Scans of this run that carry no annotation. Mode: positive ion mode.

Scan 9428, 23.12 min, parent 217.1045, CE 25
s (> 40 %): m/z 217.1050
m (10–40 %): m/z 80.9488
w (≤ 10 %): m/z 90.9769 92.0036 143.0701

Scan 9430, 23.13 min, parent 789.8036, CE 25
s (> 40 %): m/z 789.7996
m (10–40 %): m/z 207.1613 225.1716 263.7733 565.6367 715.7158
w (≤ 10 %): m/z 80.0380 86.0962

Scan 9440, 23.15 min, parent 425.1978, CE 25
s (> 40 %): m/z 88.1126 90.9775 102.1284 165.8874 207.0466 220.9355 288.9216

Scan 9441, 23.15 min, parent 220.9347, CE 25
s (> 40 %): m/z 90.9773
w (≤ 10 %): m/z 105.8656 125.0594

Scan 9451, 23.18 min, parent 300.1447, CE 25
s (> 40 %): m/z 300.1447
w (≤ 10 %): m/z 123.0432 168.2068 189.7866 255.8288

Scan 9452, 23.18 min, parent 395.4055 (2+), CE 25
s (> 40 %): m/z 97.4793 97.4849 386.8915 395.4060
m (10–40 %): m/z 87.5906 88.3952 126.1428 197.5780 256.5435

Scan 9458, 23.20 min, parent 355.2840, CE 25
s (> 40 %): m/z 97.4800 97.4853 110.8044 164.8202 195.4030 355.2823
m (10–40 %): m/z 134.2189

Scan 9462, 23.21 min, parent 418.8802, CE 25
s (> 40 %): m/z 90.9773 230.8419 250.2778 401.2778

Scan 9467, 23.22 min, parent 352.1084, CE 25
s (> 40 %): m/z 102.1283
w (≤ 10 %): m/z 268.1923 281.2851 340.0146

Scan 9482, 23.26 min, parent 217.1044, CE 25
s (> 40 %): m/z 217.1047
m (10–40 %): m/z 80.9486
w (≤ 10 %): m/z 90.9773 161.1332

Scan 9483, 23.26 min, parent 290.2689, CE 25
s (> 40 %): m/z 290.2678
m (10–40 %): m/z 242.2486
w (≤ 10 %): m/z 188.0725 201.1019

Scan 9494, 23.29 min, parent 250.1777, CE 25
s (> 40 %): m/z 250.1788
m (10–40 %): m/z 241.9882

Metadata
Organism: Homo sapiens
Acquired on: Thermo Q Exactive Orbitrap
This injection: material: renal cancer cells; method: positive ion mode; genotype: STBD1 knockdown (shSTBD1); medium: DMEM with 10% fetal bovine serum; extract: methanol-chloroform lipid extraction; strain: RCC4
Project: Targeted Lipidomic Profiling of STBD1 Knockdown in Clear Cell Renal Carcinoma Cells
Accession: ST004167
